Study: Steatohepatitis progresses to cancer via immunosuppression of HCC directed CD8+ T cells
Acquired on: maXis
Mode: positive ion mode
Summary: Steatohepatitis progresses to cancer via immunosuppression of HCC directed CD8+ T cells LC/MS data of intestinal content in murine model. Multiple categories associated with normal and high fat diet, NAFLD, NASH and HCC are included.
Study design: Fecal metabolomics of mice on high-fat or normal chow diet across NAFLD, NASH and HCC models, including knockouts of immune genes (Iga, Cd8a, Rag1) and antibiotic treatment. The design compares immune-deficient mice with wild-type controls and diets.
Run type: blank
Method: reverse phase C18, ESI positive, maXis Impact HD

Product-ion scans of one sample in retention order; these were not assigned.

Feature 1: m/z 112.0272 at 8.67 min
Masse 78.9967, Int. 11
Masse 88.0020, Int. 22
Masse 89.0117, Int. 11
Masse 93.0168, Int. 11
Masse 99.0193, Int. 16
Masse 100.0121, Int. 17
Masse 102.0259, Int. 12
Masse 107.0126, Int. 12
Masse 109.0200, Int. 16
Masse 112.0285, Int. 100

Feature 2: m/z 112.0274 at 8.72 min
Masse 88.0196, Int. 27
Masse 93.0196, Int. 33
Masse 97.0084, Int. 19
Masse 98.0077, Int. 34
Masse 100.0102, Int. 24
Masse 101.0087, Int. 12
Masse 106.0116, Int. 10
Masse 106.0312, Int. 21
Masse 110.0190, Int. 15
Masse 112.0266, Int. 100

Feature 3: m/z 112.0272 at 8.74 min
Masse 81.0121, Int. 9
Masse 88.0071, Int. 10
Masse 88.0217, Int. 18
Masse 93.0208, Int. 20
Masse 97.0082, Int. 16
Masse 98.0125, Int. 9
Masse 100.0096, Int. 18
Masse 106.0168, Int. 17
Masse 109.0162, Int. 9
Masse 112.0281, Int. 100

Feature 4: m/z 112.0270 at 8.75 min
Masse 84.0094, Int. 8
Masse 88.0052, Int. 16
Masse 93.0200, Int. 9
Masse 98.0073, Int. 15
Masse 99.0202, Int. 21
Masse 100.0124, Int. 20
Masse 100.0369, Int. 11
Masse 103.0227, Int. 7
Masse 107.0195, Int. 15
Masse 112.0281, Int. 100

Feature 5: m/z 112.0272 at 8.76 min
Masse 84.0137, Int. 28
Masse 88.0202, Int. 11
Masse 97.0075, Int. 47
Masse 97.0278, Int. 18
Masse 98.0009, Int. 13
Masse 99.0157, Int. 24
Masse 100.0120, Int. 19
Masse 106.0146, Int. 27
Masse 109.0193, Int. 19
Masse 112.0268, Int. 100

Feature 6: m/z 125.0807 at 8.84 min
Masse 84.0410, Int. 15
Masse 84.9584, Int. 100
Masse 114.0217, Int. 24
Masse 115.9590, Int. 13
Masse 116.9695, Int. 18
Masse 125.0777, Int. 83

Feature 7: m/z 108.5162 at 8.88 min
Masse 77.9968, Int. 9
Masse 88.0822, Int. 6
Masse 89.7474, Int. 5
Masse 92.9690, Int. 8
Masse 97.5108, Int. 14
Masse 98.5115, Int. 100
Masse 100.5075, Int. 14
Masse 104.5279, Int. 8

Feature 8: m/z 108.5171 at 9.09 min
Masse 87.0040, Int. 100
Masse 96.0229, Int. 78
Masse 97.0280, Int. 70
Masse 99.9477, Int. 70

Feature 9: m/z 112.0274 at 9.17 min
Masse 78.9969, Int. 15
Masse 81.0081, Int. 16
Masse 88.0046, Int. 19
Masse 89.0016, Int. 16
Masse 89.9474, Int. 15
Masse 93.0176, Int. 23
Masse 97.0098, Int. 88
Masse 99.0216, Int. 17
Masse 102.0117, Int. 31
Masse 112.0256, Int. 100

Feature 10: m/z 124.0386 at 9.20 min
Masse 80.0468, Int. 2
Masse 124.0382, Int. 100

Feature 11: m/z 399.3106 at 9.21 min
Masse 135.0013, Int. 8
Masse 149.9787, Int. 7
Masse 192.9430, Int. 6
Masse 228.1237, Int. 6
Masse 340.2301, Int. 6
Masse 348.0750, Int. 6
Masse 356.9748, Int. 8
Masse 395.0259, Int. 5
Masse 397.3268, Int. 11
Masse 399.3057, Int. 100

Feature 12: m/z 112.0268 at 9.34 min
Masse 78.9964, Int. 32
Masse 81.0082, Int. 18
Masse 88.0024, Int. 30
Masse 93.0207, Int. 56
Masse 97.0070, Int. 100
Masse 98.0063, Int. 59
Masse 100.0114, Int. 54
Masse 106.0144, Int. 48
Masse 107.0097, Int. 19
Masse 112.0274, Int. 95

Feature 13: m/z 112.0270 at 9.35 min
Masse 75.0098, Int. 16
Masse 89.0031, Int. 27
Masse 93.0185, Int. 52
Masse 97.0087, Int. 39
Masse 98.0147, Int. 13
Masse 99.0189, Int. 21
Masse 100.0150, Int. 25
Masse 106.0191, Int. 14
Masse 110.0119, Int. 26
Masse 112.0272, Int. 100

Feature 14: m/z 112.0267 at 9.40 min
Masse 88.0036, Int. 70
Masse 93.0195, Int. 32
Masse 97.0079, Int. 54
Masse 98.0051, Int. 58
Masse 99.0181, Int. 49
Masse 100.0115, Int. 82
Masse 106.0129, Int. 46
Masse 107.0119, Int. 70
Masse 110.0159, Int. 29
Masse 112.0258, Int. 100

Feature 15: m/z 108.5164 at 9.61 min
Masse 87.0038, Int. 26
Masse 95.0095, Int. 23
Masse 96.0068, Int. 100
Masse 98.0171, Int. 42

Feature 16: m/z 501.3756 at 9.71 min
Masse 126.0538, Int. 8
Masse 253.9408, Int. 5
Masse 350.2158, Int. 6
Masse 364.9162, Int. 8
Masse 370.2752, Int. 5
Masse 397.2188, Int. 9
Masse 435.8675, Int. 5
Masse 469.7476, Int. 5
Masse 483.3118, Int. 5
Masse 501.3755, Int. 100

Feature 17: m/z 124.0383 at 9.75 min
Masse 80.0515, Int. 3
Masse 102.9703, Int. 3
Masse 112.0296, Int. 5
Masse 113.9621, Int. 3
Masse 115.9641, Int. 3
Masse 124.0376, Int. 100

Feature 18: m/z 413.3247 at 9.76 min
Masse 90.9782, Int. 10
Masse 124.9921, Int. 9
Masse 295.9960, Int. 7
Masse 299.1314, Int. 10
Masse 312.2538, Int. 10
Masse 337.2112, Int. 21
Masse 339.2202, Int. 11
Masse 357.2405, Int. 10
Masse 388.9663, Int. 9
Masse 413.3254, Int. 100

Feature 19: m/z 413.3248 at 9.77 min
Masse 83.0841, Int. 6
Masse 86.0979, Int. 7
Masse 176.9882, Int. 5
Masse 178.0427, Int. 8
Masse 271.1407, Int. 9
Masse 311.1829, Int. 8
Masse 315.3665, Int. 6
Masse 339.2160, Int. 10
Masse 359.1621, Int. 7
Masse 413.3237, Int. 100

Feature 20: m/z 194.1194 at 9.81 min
Masse 115.9438, Int. 10
Masse 135.0382, Int. 10
Masse 147.0532, Int. 8
Masse 153.1094, Int. 7
Masse 185.0270, Int. 11
Masse 187.9143, Int. 9
Masse 188.9698, Int. 4
Masse 194.1198, Int. 100

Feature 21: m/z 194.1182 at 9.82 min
Masse 77.0346, Int. 6
Masse 83.0611, Int. 5
Masse 120.0816, Int. 4
Masse 134.0677, Int. 7
Masse 135.0408, Int. 14
Masse 135.0628, Int. 5
Masse 174.9554, Int. 5
Masse 177.0070, Int. 7
Masse 185.0175, Int. 4
Masse 194.1200, Int. 100

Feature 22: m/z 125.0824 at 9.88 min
Masse 78.0323, Int. 8
Masse 84.0426, Int. 13
Masse 84.9572, Int. 10
Masse 107.0617, Int. 11
Masse 108.0374, Int. 23
Masse 110.9720, Int. 8
Masse 113.8956, Int. 20
Masse 115.9627, Int. 29
Masse 120.9798, Int. 14
Masse 125.0797, Int. 100

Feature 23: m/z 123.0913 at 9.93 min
Masse 98.9863, Int. 42
Masse 123.0917, Int. 100

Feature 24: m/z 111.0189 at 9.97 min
Masse 87.0002, Int. 47
Masse 88.0023, Int. 77
Masse 89.0021, Int. 32
Masse 97.0080, Int. 84
Masse 97.0301, Int. 35
Masse 100.0120, Int. 56
Masse 106.0119, Int. 100
Masse 106.9860, Int. 20
Masse 107.0099, Int. 20
Masse 109.0185, Int. 22

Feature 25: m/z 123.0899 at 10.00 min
Masse 78.0313, Int. 90
Masse 79.0533, Int. 74
Masse 83.0578, Int. 52
Masse 88.0180, Int. 84
Masse 109.0270, Int. 100
Masse 112.9677, Int. 68

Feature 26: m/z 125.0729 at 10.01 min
Masse 106.0268, Int. 49
Masse 107.0607, Int. 51
Masse 115.0292, Int. 78
Masse 116.9698, Int. 100

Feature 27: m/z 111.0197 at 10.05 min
Masse 78.9812, Int. 27
Masse 88.0033, Int. 71
Masse 88.0227, Int. 29
Masse 96.0081, Int. 29
Masse 97.0076, Int. 54
Masse 97.0263, Int. 30
Masse 98.0015, Int. 34
Masse 100.0107, Int. 100
Masse 106.0112, Int. 51
Masse 109.0169, Int. 68

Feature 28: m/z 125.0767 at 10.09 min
Masse 78.0324, Int. 39
Masse 84.0428, Int. 55
Masse 84.9599, Int. 39
Masse 102.9551, Int. 31
Masse 102.9668, Int. 53
Masse 115.9642, Int. 82
Masse 116.9725, Int. 100

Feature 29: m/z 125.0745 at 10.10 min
Masse 78.0291, Int. 28
Masse 80.0477, Int. 13
Masse 84.9587, Int. 16
Masse 107.0592, Int. 11
Masse 116.9704, Int. 17
Masse 125.0785, Int. 100

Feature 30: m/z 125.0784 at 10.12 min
Masse 84.0408, Int. 50
Masse 84.9591, Int. 60
Masse 102.9572, Int. 100
Masse 108.0779, Int. 85
Masse 115.9630, Int. 83
Masse 118.9664, Int. 52
